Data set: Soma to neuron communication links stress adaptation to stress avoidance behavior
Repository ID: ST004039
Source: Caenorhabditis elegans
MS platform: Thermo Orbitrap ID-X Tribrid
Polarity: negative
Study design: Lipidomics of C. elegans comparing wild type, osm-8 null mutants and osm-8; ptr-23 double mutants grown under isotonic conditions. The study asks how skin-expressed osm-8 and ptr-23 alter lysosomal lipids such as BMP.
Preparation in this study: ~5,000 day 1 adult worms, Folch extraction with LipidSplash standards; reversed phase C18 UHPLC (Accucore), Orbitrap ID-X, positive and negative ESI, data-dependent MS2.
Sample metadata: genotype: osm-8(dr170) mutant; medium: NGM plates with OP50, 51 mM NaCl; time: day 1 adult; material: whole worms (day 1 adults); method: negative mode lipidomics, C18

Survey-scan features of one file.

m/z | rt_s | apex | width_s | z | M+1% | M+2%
254.2204 | 376 | 5.5e4 | 187 | - | - | -
376.2053 | 376 | 5.5e4 | 26 | - | - | -
479.2492 | 376 | 5.3e4 | 17 | - | - | -
589.2860 | 376 | 4.9e4 | 35 | - | - | -
469.3527 | 376 | 4.8e4 | 20 | - | - | -
303.1083 | 378 | 1.1e5 | 30 | - | - | -
371.2800 | 378 | 8.8e4 | 27 | - | - | -
910.5807 | 378 | 8.2e4 | 6 | - | - | -
274.1010 | 378 | 7.9e4 | 11 | - | - | -
396.1507 | 378 | 7.3e4 | 11 | - | - | -
470.1875 | 378 | 7.3e4 | 14 | - | - | -
494.2235 | 378 | 7.0e4 | 20 | - | - | -
410.1664 | 378 | 6.9e4 | 9 | - | - | -
485.2388 | 378 | 6.3e4 | 12 | - | - | -
591.3383 | 378 | 6.1e4 | 48 | - | - | -
345.1186 | 378 | 5.6e4 | 12 | - | - | -
458.1875 | 378 | 5.4e4 | 17 | - | - | -
485.3482 | 378 | 5.4e4 | 12 | - | - | -
281.1757 | 378 | 5.4e4 | 26 | - | - | -
425.2755 | 378 | 5.3e4 | 9 | - | - | -
499.2544 | 378 | 5.1e4 | 65 | - | - | -
434.2109 | 378 | 5.0e4 | 38 | - | - | -
451.2543 | 378 | 4.6e4 | 17 | - | - | -
340.2933 | 378 | 4.6e4 | 33 | - | - | -
459.2960 | 378 | 4.5e4 | 42 | - | - | -
421.2988 | 378 | 3.8e4 | 14 | - | - | -
514.2136 | 378 | 3.5e4 | 18 | - | - | -
505.2285 | 379 | 8.4e4 | 14 | - | - | -
411.3479 | 381 | 1.1e5 | 14 | - | - | -
765.4706 | 381 | 8.3e4 | 9 | - | - | -
784.5123 | 381 | 4.4e4 | 15 | - | - | -
874.5804 | 382 | 8.3e4 | 8 | 1 | 51 | -
510.2188 | 382 | 3.5e4 | 12 | - | - | -
411.3586 | 384 | 1.1e5 | 6 | - | - | -
299.0060 | 384 | 6.2e4 | 18 | - | - | -
387.0257 | 387 | 3.7e4 | 12 | - | - | -
438.1976 | 387 | 3.4e4 | 6 | - | - | -
381.0088 | 387 | 3.3e4 | 9 | - | - | -
409.3682 | 388 | 1.4e5 | 9 | 1 | 24 | -
796.5126 | 388 | 4.6e4 | 26 | - | - | -
536.3717 | 390 | 1.6e5 | 6 | 1 | 21 | -
834.5280 | 390 | 1.4e5 | 12 | 1 | 54 | -
754.5019 | 390 | 3.7e4 | 6 | - | - | -
325.3110 | 391 | 1.2e5 | 52 | 1 | 28 | -
446.2110 | 391 | 3.3e4 | 32 | - | - | -
411.3839 | 393 | 9.8e4 | 7 | - | - | -
549.2548 | 393 | 4.1e4 | 111 | - | - | -
416.2002 | 393 | 3.5e4 | 55 | - | - | -
872.5420 | 394 | 5.7e4 | 9 | - | - | -
1049.5530 | 394 | 5.6e4 | 9 | - | - | -
441.3218 | 394 | 4.4e4 | 26 | - | - | -
325.2746 | 394 | 4.2e4 | 64 | - | - | -
445.2802 | 394 | 4.2e4 | 44 | - | - | -
455.3738 | 394 | 3.9e4 | 27 | - | - | -
395.3162 | 394 | 3.9e4 | 42 | - | - | -
527.3120 | 394 | 3.8e4 | 20 | - | - | -
411.2382 | 394 | 3.7e4 | 23 | - | - | -
479.2129 | 394 | 3.6e4 | 45 | - | - | -
425.2904 | 394 | 3.6e4 | 17 | - | - | -
302.1688 | 394 | 3.6e4 | 20 | - | - | -
573.3274 | 394 | 3.3e4 | 27 | - | - | -
390.3123 | 396 | 5.2e4 | 81 | - | - | -
459.1866 | 396 | 4.8e4 | 39 | - | - | -
467.3737 | 396 | 4.4e4 | 24 | - | - | -
420.2316 | 396 | 4.2e4 | 53 | - | - | -
411.3111 | 396 | 3.9e4 | 67 | - | - | -
551.3070 | 396 | 3.8e4 | 23 | - | - | -
427.2697 | 396 | 3.8e4 | 38 | - | - | -
469.2072 | 396 | 3.7e4 | 13 | - | - | -
593.3174 | 396 | 3.7e4 | 20 | - | - | -
485.2751 | 396 | 3.6e4 | 76 | - | - | -
485.3478 | 396 | 3.5e4 | 14 | - | - | -
389.2540 | 396 | 3.5e4 | 9 | - | - | -
397.2955 | 396 | 3.2e4 | 18 | - | - | -
309.2796 | 397 | 1.6e5 | 9 | - | - | -
311.2954 | 397 | 1.3e5 | 9 | - | - | -
870.5274 | 397 | 9.2e4 | 9 | 1 | 48 | -
860.4991 | 397 | 5.9e4 | 9 | - | - | -
258.1426 | 397 | 4.5e4 | 47 | - | - | -
439.3061 | 397 | 4.0e4 | 11 | - | - | -
577.3227 | 397 | 3.9e4 | 53 | - | - | -
257.2120 | 397 | 3.9e4 | 73 | - | - | -
457.3165 | 397 | 3.8e4 | 17 | - | - | -
261.1706 | 397 | 3.8e4 | 61 | - | - | -
439.3789 | 397 | 3.6e4 | 27 | - | - | -
969.5201 | 397 | 3.6e4 | 9 | - | - | -
365.1813 | 397 | 3.5e4 | 20 | - | - | -
443.3010 | 397 | 3.5e4 | 36 | - | - | -
474.2421 | 397 | 3.4e4 | 23 | - | - | -
887.5185 | 399 | 1.1e5 | 15 | 1 | 60 | -
1048.5491 | 399 | 8.0e4 | 12 | - | - | -
353.1965 | 399 | 4.3e4 | 88 | - | - | -
858.5849 | 399 | 4.2e4 | 33 | - | - | -
416.2366 | 399 | 4.1e4 | 24 | - | - | -
605.3175 | 399 | 4.1e4 | 132 | - | - | -
337.2359 | 400 | 5.9e4 | 221 | - | - | -
389.1449 | 400 | 5.1e4 | 27 | - | - | -
315.2175 | 400 | 4.3e4 | 68 | - | - | -
515.3221 | 400 | 3.9e4 | 23 | - | - | -
575.2704 | 400 | 3.9e4 | 114 | - | - | -
415.3061 | 400 | 3.6e4 | 41 | - | - | -
634.3993 | 402 | 9.5e4 | 6 | 1 | 49 | -
753.4700 | 402 | 7.9e4 | 8 | - | - | -
856.5693 | 402 | 5.6e4 | 23 | - | - | -
774.5281 | 402 | 4.6e4 | 33 | - | - | -
844.5696 | 405 | 9.4e4 | 9 | 1 | 57 | -
441.3581 | 405 | 4.2e4 | 8 | - | - | -
470.1875 | 405 | 3.6e4 | 21 | - | - | -
784.5123 | 405 | 3.3e4 | 9 | - | - | -
772.5123 | 406 | 7.1e4 | 14 | 1 | 49 | -
818.4861 | 406 | 6.7e4 | 8 | - | - | -
646.3469 | 408 | 1.1e5 | 6 | - | - | -
452.1769 | 408 | 4.1e4 | 30 | - | - | -
305.0229 | 409 | 6.6e4 | 85 | - | - | -
353.3058 | 409 | 3.6e4 | 18 | - | - | -
888.5959 | 413 | 9.4e4 | 8 | 1 | 47 | -
510.2187 | 413 | 3.4e4 | 17 | - | - | -
872.5432 | 414 | 2.0e5 | 9 | 1 | 59 | 17
445.3531 | 414 | 7.6e4 | 8 | - | - | -
820.1858 | 414 | 3.6e4 | 8 | - | - | -
598.3057 | 414 | 3.2e4 | 6 | - | - | -
313.0783 | 416 | 4.0e4 | 14 | - | - | -
744.5176 | 416 | 3.2e4 | 14 | - | - | -
760.5489 | 417 | 6.2e4 | 9 | - | - | -
539.2708 | 417 | 3.5e4 | 12 | - | - | -
776.5435 | 419 | 6.8e4 | 8 | - | - | -
436.1820 | 419 | 3.7e4 | 37 | - | - | -
441.3581 | 420 | 1.9e5 | 9 | 1 | 26 | -
454.1926 | 420 | 4.7e4 | 55 | - | - | -
782.4758 | 422 | 2.0e5 | 6 | - | - | -
817.5013 | 422 | 2.0e5 | 9 | 1 | 48 | 21
645.2949 | 422 | 6.6e4 | 14 | 1 | 49 | -
499.2908 | 422 | 3.5e4 | 35 | - | - | -
942.5459 | 423 | 2.1e5 | 11 | 1 | 46 | -
339.3264 | 423 | 9.2e4 | 52 | - | - | -
863.5189 | 423 | 6.4e4 | 9 | - | - | -
583.1891 | 423 | 6.3e4 | 11 | - | - | -
1024.5494 | 425 | 6.3e4 | 11 | - | - | -
471.2959 | 425 | 3.6e4 | 58 | - | - | -
288.2924 | 428 | 3.3e4 | 146 | - | - | -
778.5019 | 429 | 4.8e4 | 11 | - | - | -
470.1875 | 431 | 3.2e4 | 6 | - | - | -
503.2134 | 432 | 7.1e4 | 32 | - | - | -
767.4860 | 432 | 4.7e4 | 8 | - | - | -
535.2391 | 434 | 3.4e4 | 46 | - | - | -
383.3526 | 435 | 1.0e5 | 12 | - | - | -
368.3165 | 437 | 8.5e4 | 6 | - | - | -
858.5845 | 437 | 6.2e4 | 9 | - | - | -
760.5486 | 437 | 6.0e4 | 9 | - | - | -
302.1690 | 437 | 4.5e4 | 40 | - | - | -
862.5146 | 437 | 4.3e4 | 6 | - | - | -
416.2367 | 437 | 3.7e4 | 15 | - | - | -
543.3171 | 437 | 3.4e4 | 18 | - | - | -
968.5616 | 438 | 2.0e5 | 11 | 1 | 72 | -
889.5347 | 438 | 6.7e4 | 9 | - | - | -
1050.5649 | 438 | 6.2e4 | 11 | 1 | 77 | -
589.2862 | 438 | 4.0e4 | 21 | - | - | -
455.3374 | 438 | 4.0e4 | 52 | - | - | -
327.1081 | 438 | 3.6e4 | 70 | - | - | -
607.2966 | 438 | 3.5e4 | 53 | - | - | -
258.0229 | 438 | 3.3e4 | 53 | - | - | -
561.3277 | 440 | 4.4e4 | 83 | - | - | -
331.2124 | 440 | 3.7e4 | 99 | - | - | -
448.2267 | 440 | 3.4e4 | 11 | - | - | -
288.1168 | 440 | 3.3e4 | 64 | - | - | -
389.1448 | 441 | 3.8e4 | 105 | - | - | -
499.3273 | 441 | 3.7e4 | 67 | - | - | -
402.2210 | 441 | 3.7e4 | 40 | - | - | -
963.5198 | 444 | 1.2e5 | 6 | - | - | -
756.5172 | 444 | 7.7e4 | 11 | - | - | -
452.1768 | 444 | 4.6e4 | 15 | - | - | -
436.1819 | 444 | 3.8e4 | 11 | - | - | -
459.2959 | 444 | 3.8e4 | 29 | - | - | -
494.2234 | 446 | 4.9e4 | 76 | - | - | -
498.2187 | 446 | 3.7e4 | 20 | - | - | -
425.2904 | 446 | 3.7e4 | 46 | - | - | -
408.1507 | 446 | 3.4e4 | 27 | - | - | -
758.5334 | 448 | 1.4e5 | 8 | 1 | 54 | -
470.1875 | 448 | 3.4e4 | 11 | - | - | -
760.5126 | 449 | 9.9e4 | 8 | - | - | -
758.4755 | 451 | 1.7e5 | 8 | 1 | 44 | -
607.3331 | 451 | 3.5e4 | 52 | - | - | -
798.5280 | 452 | 1.7e5 | 11 | 1 | 52 | -
323.2954 | 452 | 1.2e5 | 6 | - | - | -
740.5456 | 452 | 1.1e5 | 41 | 1 | 54 | -
720.4600 | 452 | 7.5e4 | 6 | - | - | -
919.5496 | 454 | 4.4e4 | 11 | - | - | -
587.3070 | 454 | 3.5e4 | 12 | - | - | -
455.3738 | 454 | 3.3e4 | 15 | - | - | -
846.5853 | 455 | 5.6e4 | 8 | - | - | -
469.2441 | 455 | 3.5e4 | 11 | - | - | -
573.3275 | 455 | 3.4e4 | 29 | - | - | -
261.1705 | 457 | 4.3e4 | 184 | - | - | -
353.3421 | 457 | 3.8e4 | 38 | - | - | -
409.2075 | 457 | 3.5e4 | 21 | - | - | -
617.3173 | 457 | 3.5e4 | 18 | - | - | -
874.5592 | 458 | 1.6e5 | 11 | 1 | 65 | -
918.5463 | 458 | 9.2e4 | 14 | - | - | -
910.5806 | 458 | 4.9e4 | 6 | - | - | -
362.1897 | 458 | 3.4e4 | 33 | - | - | -
281.1029 | 458 | 3.3e4 | 61 | - | - | -
889.5353 | 460 | 7.6e4 | 9 | - | - | -
297.0966 | 460 | 3.6e4 | 55 | - | - | -
273.9785 | 460 | 3.5e4 | 58 | - | - | -
467.3738 | 460 | 3.5e4 | 52 | - | - | -
415.3061 | 460 | 3.4e4 | 20 | - | - | -
448.2267 | 460 | 3.2e4 | 11 | - | - | -
529.2285 | 460 | 3.2e4 | 15 | - | - | -
1050.5650 | 461 | 9.3e4 | 9 | - | - | -
429.2853 | 461 | 5.1e4 | 169 | - | - | -
559.2754 | 461 | 4.9e4 | 59 | - | - | -
543.2805 | 461 | 4.4e4 | 108 | - | - | -
557.2963 | 461 | 4.4e4 | 14 | - | - | -
455.2283 | 461 | 4.2e4 | 47 | - | - | -
376.2054 | 461 | 4.1e4 | 26 | - | - | -
459.2960 | 461 | 4.0e4 | 46 | - | - | -
397.2956 | 461 | 3.9e4 | 15 | - | - | -
295.1549 | 461 | 3.8e4 | 12 | - | - | -
466.3102 | 461 | 3.8e4 | 9 | - | - | -
862.5153 | 461 | 3.8e4 | 6 | - | - | -
633.3122 | 461 | 3.7e4 | 46 | - | - | -
367.2486 | 461 | 3.7e4 | 82 | - | - | -
327.1079 | 461 | 3.6e4 | 11 | - | - | -
483.3685 | 461 | 3.5e4 | 30 | - | - | -
302.1325 | 461 | 3.5e4 | 26 | - | - | -
317.9765 | 463 | 4.4e4 | 187 | - | - | -
371.1342 | 463 | 4.3e4 | 204 | - | - | -
561.2548 | 463 | 3.7e4 | 110 | - | - | -
587.2701 | 463 | 3.4e4 | 15 | - | - | -
296.2674 | 463 | 3.3e4 | 26 | - | - | -
764.4861 | 464 | 2.0e5 | 8 | 1 | 46 | -
758.5334 | 464 | 1.5e5 | 8 | 1 | 42 | -
436.1821 | 464 | 3.4e4 | 20 | - | - | -
767.4857 | 466 | 1.7e5 | 8 | 1 | 45 | -
711.4472 | 467 | 2.2e5 | 9 | 1 | 49 | -
784.4915 | 467 | 1.9e5 | 9 | 1 | 50 | -
790.5019 | 467 | 1.4e5 | 8 | 1 | 60 | -
870.5852 | 467 | 3.4e4 | 8 | - | - | -
875.5042 | 469 | 6.0e4 | 6 | - | - | -
452.1769 | 469 | 3.8e4 | 9 | - | - | -
455.3738 | 472 | 1.0e5 | 9 | - | - | -
470.1877 | 472 | 3.3e4 | 12 | - | - | -
850.5590 | 475 | 1.2e5 | 9 | 1 | 53 | -
416.0215 | 475 | 5.0e4 | 93 | - | - | -
786.5279 | 476 | 1.1e5 | 9 | 1 | 37 | -
869.5165 | 476 | 1.1e5 | 8 | 1 | 51 | -
708.4600 | 476 | 9.6e4 | 8 | - | - | -
392.2003 | 476 | 3.8e4 | 97 | - | - | -
376.2054 | 476 | 3.6e4 | 15 | - | - | -
737.4629 | 478 | 1.4e5 | 9 | 1 | 44 | -
781.5014 | 478 | 8.5e4 | 8 | 1 | 61 | -
1026.5650 | 478 | 7.3e4 | 12 | - | - | -
309.1342 | 478 | 3.9e4 | 40 | - | - | -
865.5342 | 479 | 7.1e4 | 14 | 1 | 57 | -
455.3374 | 479 | 4.7e4 | 84 | - | - | -
435.1867 | 479 | 4.6e4 | 120 | - | - | -
433.1710 | 479 | 3.9e4 | 76 | - | - | -
427.3424 | 479 | 3.3e4 | 23 | - | - | -
507.4778 | 481 | 8.6e4 | 14 | 1 | 39 | -
874.5585 | 481 | 6.4e4 | 12 | - | - | -
393.1762 | 481 | 4.7e4 | 111 | - | - | -
838.5146 | 481 | 4.0e4 | 11 | - | - | -
529.3014 | 481 | 3.7e4 | 103 | - | - | -
292.1917 | 481 | 3.7e4 | 29 | - | - | -
281.1029 | 481 | 3.6e4 | 12 | - | - | -
603.3380 | 481 | 3.3e4 | 38 | - | - | -
357.1186 | 481 | 3.2e4 | 21 | - | - | -
1027.5677 | 483 | 5.1e4 | 12 | - | - | -
848.5432 | 483 | 5.0e4 | 9 | - | - | -
756.5172 | 483 | 4.9e4 | 30 | - | - | -
267.1600 | 483 | 4.5e4 | 70 | - | - | -
415.1604 | 483 | 4.5e4 | 108 | - | - | -
395.3162 | 483 | 4.4e4 | 62 | - | - | -
402.2210 | 483 | 4.3e4 | 20 | - | - | -
513.3066 | 483 | 4.2e4 | 18 | - | - | -
416.2003 | 483 | 4.1e4 | 91 | - | - | -
420.2316 | 483 | 3.9e4 | 90 | - | - | -
551.3070 | 483 | 3.8e4 | 65 | - | - | -
319.2124 | 483 | 3.6e4 | 24 | - | - | -
565.2861 | 483 | 3.6e4 | 87 | - | - | -
383.3162 | 483 | 3.5e4 | 29 | - | - | -
459.1867 | 483 | 3.5e4 | 73 | - | - | -
445.2803 | 483 | 3.4e4 | 52 | - | - | -
379.2333 | 483 | 3.4e4 | 9 | - | - | -
579.3018 | 483 | 3.3e4 | 43 | - | - | -
270.2153 | 483 | 3.3e4 | 35 | - | - | -
471.3323 | 483 | 3.2e4 | 9 | - | - | -
621.3122 | 483 | 3.2e4 | 12 | - | - | -
573.2913 | 484 | 6.3e4 | 18 | - | - | -
314.1325 | 484 | 3.6e4 | 59 | - | - | -
577.3226 | 484 | 3.6e4 | 61 | - | - | -
856.5306 | 486 | 4.6e4 | 6 | - | - | -
471.2958 | 486 | 3.5e4 | 34 | - | - | -
860.6014 | 486 | 3.3e4 | 11 | - | - | -
906.5464 | 487 | 1.2e5 | 12 | 1 | 59 | -
439.3788 | 487 | 1.1e5 | 9 | - | - | -
451.2545 | 487 | 3.3e4 | 15 | - | - | -
855.4804 | 489 | 5.5e4 | 6 | - | - | -
819.5167 | 489 | 5.2e4 | 9 | - | - | -
499.2908 | 489 | 4.1e4 | 14 | - | - | -
393.2982 | 490 | 1.2e5 | 9 | - | - | -
784.4913 | 490 | 6.3e4 | 8 | - | - | -
436.1821 | 490 | 3.8e4 | 23 | - | - | -
297.0968 | 490 | 3.6e4 | 20 | - | - | -
397.3683 | 490 | 3.4e4 | 21 | - | - | -
763.5599 | 492 | 6.6e4 | 6 | - | - | -
281.1757 | 492 | 4.2e4 | 114 | - | - | -
448.2266 | 493 | 4.4e4 | 72 | - | - | -
577.2326 | 493 | 4.4e4 | 6 | - | - | -
731.4862 | 495 | 1.6e5 | 9 | 1 | 41 | -
777.4699 | 495 | 6.4e4 | 8 | - | - | -
770.5330 | 495 | 3.8e4 | 9 | - | - | -
397.2590 | 495 | 3.6e4 | 11 | - | - | -
469.2287 | 496 | 3.8e4 | 21 | - | - | -
494.2236 | 496 | 3.4e4 | 18 | - | - | -
821.5887 | 498 | 2.2e5 | 9 | 1 | 54 | -
452.1769 | 498 | 4.0e4 | 17 | - | - | -
387.0257 | 498 | 3.8e4 | 23 | - | - | -
766.5018 | 498 | 3.7e4 | 15 | - | - | -
769.5014 | 499 | 1.0e5 | 9 | 1 | 62 | -
759.5983 | 499 | 7.9e4 | 6 | - | - | -
470.1875 | 499 | 3.9e4 | 14 | - | - | -
258.0229 | 499 | 3.7e4 | 12 | - | - | -
454.1924 | 499 | 3.6e4 | 17 | - | - | -
528.2292 | 499 | 3.5e4 | 14 | - | - | -
778.5017 | 501 | 1.8e5 | 8 | 1 | 51 | -
781.5014 | 502 | 1.8e5 | 8 | 1 | 39 | -
876.5741 | 505 | 4.8e4 | 9 | - | - | -
547.2389 | 505 | 4.2e4 | 72 | - | - | -
302.1689 | 505 | 3.5e4 | 12 | - | - | -
535.2391 | 505 | 3.5e4 | 79 | - | - | -
577.2328 | 507 | 1.5e5 | 8 | 1 | 41 | -
891.5497 | 507 | 6.3e4 | 11 | - | - | -
469.2439 | 507 | 3.5e4 | 43 | - | - | -
733.4808 | 508 | 1.6e5 | 8 | 1 | 55 | -
637.2537 | 508 | 1.2e5 | 8 | - | - | -
1052.5805 | 508 | 5.7e4 | 11 | 1 | 56 | -
376.2053 | 508 | 4.1e4 | 26 | - | - | -
402.1846 | 508 | 3.8e4 | 17 | - | - | -
281.1029 | 508 | 3.5e4 | 21 | - | - | -
443.3011 | 508 | 3.4e4 | 17 | - | - | -
762.5282 | 510 | 1.7e5 | 11 | 1 | 51 | -
864.5302 | 510 | 3.5e4 | 8 | - | - | -
573.3276 | 510 | 3.4e4 | 34 | - | - | -
455.3010 | 510 | 3.3e4 | 23 | - | - | -
313.0783 | 511 | 1.4e5 | 11 | - | - | -
758.5326 | 511 | 7.9e4 | 17 | - | - | -
297.0470 | 511 | 5.2e4 | 8 | - | - | -
289.9981 | 511 | 3.8e4 | 96 | - | - | -
367.1758 | 511 | 3.6e4 | 37 | - | - | -
647.3277 | 511 | 3.5e4 | 15 | - | - | -
619.2966 | 511 | 3.4e4 | 27 | - | - | -
883.5316 | 513 | 1.4e5 | 9 | 1 | 63 | -
795.5167 | 513 | 1.0e5 | 9 | - | - | -
920.5621 | 513 | 5.0e4 | 35 | 1 | 70 | -
462.2423 | 513 | 4.2e4 | 104 | - | - | -
437.2025 | 513 | 4.0e4 | 23 | - | - | -
314.1689 | 513 | 3.8e4 | 20 | - | - | -
432.9531 | 513 | 3.7e4 | 14 | - | - | -
288.1169 | 513 | 3.5e4 | 34 | - | - | -
402.2211 | 513 | 3.3e4 | 11 | - | - | -
367.3577 | 515 | 7.0e4 | 50 | - | - | -
770.4972 | 515 | 6.5e4 | 6 | - | - | -
882.5466 | 515 | 4.0e4 | 8 | - | - | -
543.2805 | 515 | 3.3e4 | 9 | - | - | -
648.4451 | 516 | 1.5e5 | 8 | 1 | 37 | -
662.4301 | 516 | 7.9e4 | 6 | - | - | -
607.3331 | 516 | 3.3e4 | 27 | - | - | -
722.4758 | 518 | 1.2e5 | 8 | 1 | 38 | -
672.4603 | 518 | 6.9e4 | 11 | - | - | -
494.2236 | 518 | 3.8e4 | 14 | - | - | -
450.1975 | 518 | 3.4e4 | 11 | - | - | -
547.2390 | 518 | 3.3e4 | 8 | - | - | -
283.2557 | 518 | 3.3e4 | 41 | - | - | -
778.5023 | 519 | 1.3e5 | 9 | 1 | 57 | -
839.4400 | 519 | 9.3e4 | 12 | 1 | 64 | -
796.5146 | 519 | 4.8e4 | 12 | - | - | -
510.2186 | 519 | 3.9e4 | 34 | - | - | -
631.4368 | 519 | 3.9e4 | 6 | - | - | -
757.5015 | 521 | 1.8e5 | 9 | 1 | 36 | -
812.5438 | 521 | 1.6e5 | 11 | 1 | 39 | -
719.4861 | 521 | 9.2e4 | 11 | 1 | 35 | -
716.4864 | 521 | 8.4e4 | 12 | 1 | 38 | -
781.5013 | 522 | 7.9e4 | 8 | - | - | -
789.5473 | 524 | 1.9e5 | 11 | - | - | -
710.4758 | 524 | 7.1e4 | 9 | - | - | -
353.1965 | 527 | 4.1e4 | 65 | - | - | -
467.3738 | 527 | 4.1e4 | 21 | - | - | -
395.3162 | 527 | 3.5e4 | 21 | - | - | -
445.1709 | 527 | 3.3e4 | 14 | - | - | -
859.5324 | 528 | 1.1e5 | 8 | - | - | -
478.2373 | 528 | 4.3e4 | 11 | - | - | -
389.2540 | 528 | 3.4e4 | 27 | - | - | -
429.3218 | 528 | 3.3e4 | 30 | - | - | -
637.2536 | 530 | 2.1e5 | 9 | 1 | 47 | -
946.5771 | 530 | 8.7e4 | 9 | 1 | 58 | -
475.2907 | 530 | 8.4e4 | 11 | - | - | -
853.5340 | 530 | 8.1e4 | 12 | 1 | 54 | -
1014.5645 | 530 | 7.4e4 | 14 | - | - | -
645.2951 | 530 | 5.7e4 | 9 | - | - | -
